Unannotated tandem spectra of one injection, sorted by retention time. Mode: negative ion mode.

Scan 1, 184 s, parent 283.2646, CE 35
(135.044,1)
(283.264,100)

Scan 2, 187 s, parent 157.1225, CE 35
(89.903,1)
(90.970,3)
(95.049,3)
(113.060,8)
(113.096,2)
(139.077,1)
(157.123,100)

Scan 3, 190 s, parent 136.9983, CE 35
(65.013,4)
(65.997,100)
(76.969,3)
(79.956,6)
(80.964,2)
(93.008,5)
(93.045,85)
(94.979,16)
(136.999,79)

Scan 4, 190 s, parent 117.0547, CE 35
(59.013,100)
(60.992,19)
(71.049,7)
(72.968,8)
(73.028,23)
(74.993,4)
(85.028,3)
(117.055,51)

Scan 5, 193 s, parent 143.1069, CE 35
(56.074,1)
(57.033,1)
(71.013,1)
(73.028,1)
(78.999,2)
(80.994,1)
(97.065,1)
(99.044,6)
(125.060,2)
(143.107,100)

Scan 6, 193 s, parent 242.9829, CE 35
(62.963,13)
(78.958,90)
(121.094,2)
(149.000,6)
(179.011,15)
(185.139,2)
(225.150,6)
(240.083,2)
(242.983,100)

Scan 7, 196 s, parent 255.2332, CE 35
(255.134,1)
(255.233,100)
(255.289,1)
(255.348,1)

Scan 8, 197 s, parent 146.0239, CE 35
(52.976,62)
(73.028,77)
(85.028,100)
(87.007,83)

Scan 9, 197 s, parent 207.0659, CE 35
(62.963,3)
(108.021,4)
(117.070,6)
(124.110,3)
(135.181,4)
(139.919,3)
(163.014,5)
(163.076,100)
(167.057,7)
(207.066,5)

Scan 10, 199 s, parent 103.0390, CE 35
(57.033,44)
(58.910,1)
(59.013,2)
(85.028,2)
(101.023,3)
(103.039,100)

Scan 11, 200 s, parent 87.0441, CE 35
(59.013,1)
(87.044,100)

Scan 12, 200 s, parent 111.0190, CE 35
(62.961,1)
(66.017,1)
(67.018,15)
(68.013,4)
(83.049,1)
(89.948,1)
(111.019,100)

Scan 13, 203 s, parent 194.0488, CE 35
(78.958,3)
(80.964,4)
(105.935,11)
(114.935,100)
(124.006,5)
(132.095,2)
(133.965,3)
(136.006,5)
(136.016,3)
(137.010,7)
(176.928,8)

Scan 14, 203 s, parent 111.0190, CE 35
(59.752,7)
(68.995,100)
(69.033,32)
(85.028,8)
(91.244,8)
(92.533,9)
(92.579,10)
(103.451,7)

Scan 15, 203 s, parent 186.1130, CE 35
(97.065,6)
(123.081,2)
(125.096,100)
(142.123,6)
(168.102,3)
(186.113,75)

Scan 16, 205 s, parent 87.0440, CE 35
(59.013,77)
(71.013,100)
(73.892,59)
(79.902,61)

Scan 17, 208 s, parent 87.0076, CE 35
(59.013,11)
(59.984,3)
(73.877,3)
(87.008,100)

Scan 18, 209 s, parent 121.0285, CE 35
(80.837,1)
(91.244,2)
(93.033,5)
(114.760,1)
(121.029,100)

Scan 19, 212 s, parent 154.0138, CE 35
(55.066,34)
(66.008,51)
(67.018,86)
(80.964,40)
(84.021,35)
(111.007,65)
(111.019,100)
(125.883,34)
(138.006,38)

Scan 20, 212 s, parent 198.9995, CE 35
(58.993,22)
(68.995,26)
(114.055,4)
(115.058,4)
(116.933,5)
(128.996,100)
(130.992,2)
(146.987,15)
(180.944,2)
(181.134,47)

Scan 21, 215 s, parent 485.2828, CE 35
(53.919,1)
(53.922,5)
(74.024,1)
(88.039,3)
(146.082,1)
(218.103,2)
(224.984,1)
(311.168,1)
(485.283,100)

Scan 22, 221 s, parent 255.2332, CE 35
(255.233,100)
(255.287,1)
(255.341,1)

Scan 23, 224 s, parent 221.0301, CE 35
(59.013,49)
(65.013,2)
(71.013,30)
(72.992,8)
(73.028,3)
(89.023,100)
(90.997,2)
(99.007,3)
(102.890,2)
(117.018,21)
(133.011,2)
(177.030,3)

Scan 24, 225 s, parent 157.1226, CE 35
(69.033,3)
(90.970,6)
(92.067,2)
(113.060,33)
(157.123,100)

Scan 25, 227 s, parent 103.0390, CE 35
(57.033,9)
(59.013,100)
(103.039,39)

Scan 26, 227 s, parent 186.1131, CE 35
(97.065,5)
(123.081,2)
(125.096,100)
(142.123,6)
(168.102,4)
(186.113,73)

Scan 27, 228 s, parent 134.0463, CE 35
(80.964,16)
(92.024,1)
(107.035,10)
(134.046,100)

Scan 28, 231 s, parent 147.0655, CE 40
(57.033,14)
(59.013,84)
(62.936,15)
(68.994,15)
(71.049,19)
(85.028,24)
(87.008,18)
(99.044,24)
(101.060,59)
(147.066,100)

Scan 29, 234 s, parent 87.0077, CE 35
(55.067,3)
(55.943,3)
(59.013,7)
(87.008,100)

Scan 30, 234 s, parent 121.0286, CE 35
(50.063,1)
(54.030,1)
(92.910,2)
(93.033,8)
(121.029,100)

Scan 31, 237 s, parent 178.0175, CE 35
(60.992,1)
(68.013,1)
(70.029,11)
(75.007,1)
(79.956,10)
(80.964,25)
(94.979,1)
(106.980,13)
(114.055,1)
(121.991,3)
(133.991,1)
(150.022,12)
(160.999,1)
(178.017,100)

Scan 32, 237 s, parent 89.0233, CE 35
(52.800,12)
(56.421,10)
(59.013,38)
(74.990,100)
(83.793,12)

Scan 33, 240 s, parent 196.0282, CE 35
(79.956,6)
(80.964,3)
(80.974,3)
(88.039,1)
(106.980,8)
(124.006,38)
(152.002,29)
(153.029,1)
(196.028,100)

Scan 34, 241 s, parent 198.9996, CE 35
(58.993,22)
(68.995,27)
(96.959,5)
(115.058,3)
(116.933,2)
(128.996,100)
(130.991,2)
(146.987,13)
(181.134,8)

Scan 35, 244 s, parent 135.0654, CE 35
(55.018,5)
(69.033,8)
(71.013,8)
(85.028,16)
(87.044,100)
(87.065,2)
(135.065,15)

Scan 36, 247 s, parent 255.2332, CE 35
(118.989,1)
(255.233,100)

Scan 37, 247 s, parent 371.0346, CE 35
(79.956,5)
(131.037,4)
(160.060,3)
(166.017,2)
(166.053,2)
(194.999,12)
(196.991,34)
(205.991,5)
(206.999,100)
(210.994,5)
(222.994,4)
(234.995,31)
(238.990,23)
(247.087,3)
(371.034,44)

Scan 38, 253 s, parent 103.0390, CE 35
(59.013,100)
(73.028,7)
(103.039,25)

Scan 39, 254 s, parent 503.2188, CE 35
(58.029,2)
(74.024,16)
(86.024,8)
(99.055,9)
(112.040,3)
(125.035,3)
(127.050,3)
(128.034,54)
(141.066,3)
(143.045,100)
(145.061,5)
(146.046,9)
(153.066,7)
(160.007,24)
(166.054,4)
(166.098,5)
(167.046,5)
(167.082,5)
(177.033,9)
(179.046,24)
(185.057,2)
(197.056,5)
(210.088,29)
(242.080,3)
(248.130,2)
(254.079,15)
(272.091,12)
(306.077,9)

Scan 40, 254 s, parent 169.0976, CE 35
(68.013,3)
(71.013,5)
(71.076,3)
(81.952,4)
(107.061,3)
(125.035,13)
(125.096,22)
(169.098,100)

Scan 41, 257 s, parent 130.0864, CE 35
(58.029,2)
(88.039,11)
(130.086,100)

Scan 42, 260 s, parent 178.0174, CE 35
(63.961,1)
(68.013,1)
(70.029,10)
(79.956,10)
(80.964,24)
(80.984,1)
(91.029,1)
(94.980,1)
(106.980,13)
(108.011,1)
(114.055,1)
(121.991,2)
(133.991,1)
(134.035,3)
(150.022,13)
(178.017,100)

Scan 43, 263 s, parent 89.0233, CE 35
(71.013,3)
(87.008,2)
(89.023,100)

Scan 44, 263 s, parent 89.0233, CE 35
(58.005,11)
(59.013,100)
(60.062,2)
(63.930,3)
(71.013,8)
(72.992,19)
(73.019,27)
(74.990,13)
(89.024,8)

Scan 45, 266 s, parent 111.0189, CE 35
(59.035,5)
(62.021,6)
(65.041,6)
(67.029,12)
(79.956,14)
(111.019,100)

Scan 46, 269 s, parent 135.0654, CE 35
(55.018,6)
(69.033,7)
(71.013,8)
(85.028,16)
(87.021,2)
(87.044,100)
(92.024,4)
(103.039,2)
(135.065,13)

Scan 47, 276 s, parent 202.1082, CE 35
(52.900,3)
(57.033,7)
(58.029,11)
(59.013,100)
(59.984,8)
(71.013,9)
(73.028,9)
(83.013,6)
(100.075,4)
(101.023,5)
(123.081,7)
(130.087,7)
(138.092,4)
(140.106,19)
(140.115,13)
(141.091,12)
(143.071,11)
(156.102,8)
(184.097,38)
(187.084,13)
(200.092,6)
(202.107,52)

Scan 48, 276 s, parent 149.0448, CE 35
(57.915,12)
(59.012,19)
(72.955,13)
(72.992,32)
(75.008,100)
(109.046,14)
(149.044,57)

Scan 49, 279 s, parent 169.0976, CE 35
(71.013,9)
(81.952,3)
(94.980,4)
(125.096,24)
(169.098,100)

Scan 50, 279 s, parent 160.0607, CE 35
(60.992,100)
(61.987,7)
(70.029,5)
(74.024,22)
(88.039,2)
(98.024,7)
(116.034,6)
(160.061,3)

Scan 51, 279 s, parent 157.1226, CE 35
(63.028,2)
(68.083,2)
(90.970,6)
(95.049,2)
(113.060,14)
(157.123,100)

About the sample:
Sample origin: Mus musculus
Instrument: Thermo Q Exactive Orbitrap
Genotype: Akita diabetic dam
Time: embryonic day 10
Treatment: 13C-glucose infusion of dam for 3 hours
Material: fetal heart
Health: diabetic pregnancy (hyperglycemic)
Sample: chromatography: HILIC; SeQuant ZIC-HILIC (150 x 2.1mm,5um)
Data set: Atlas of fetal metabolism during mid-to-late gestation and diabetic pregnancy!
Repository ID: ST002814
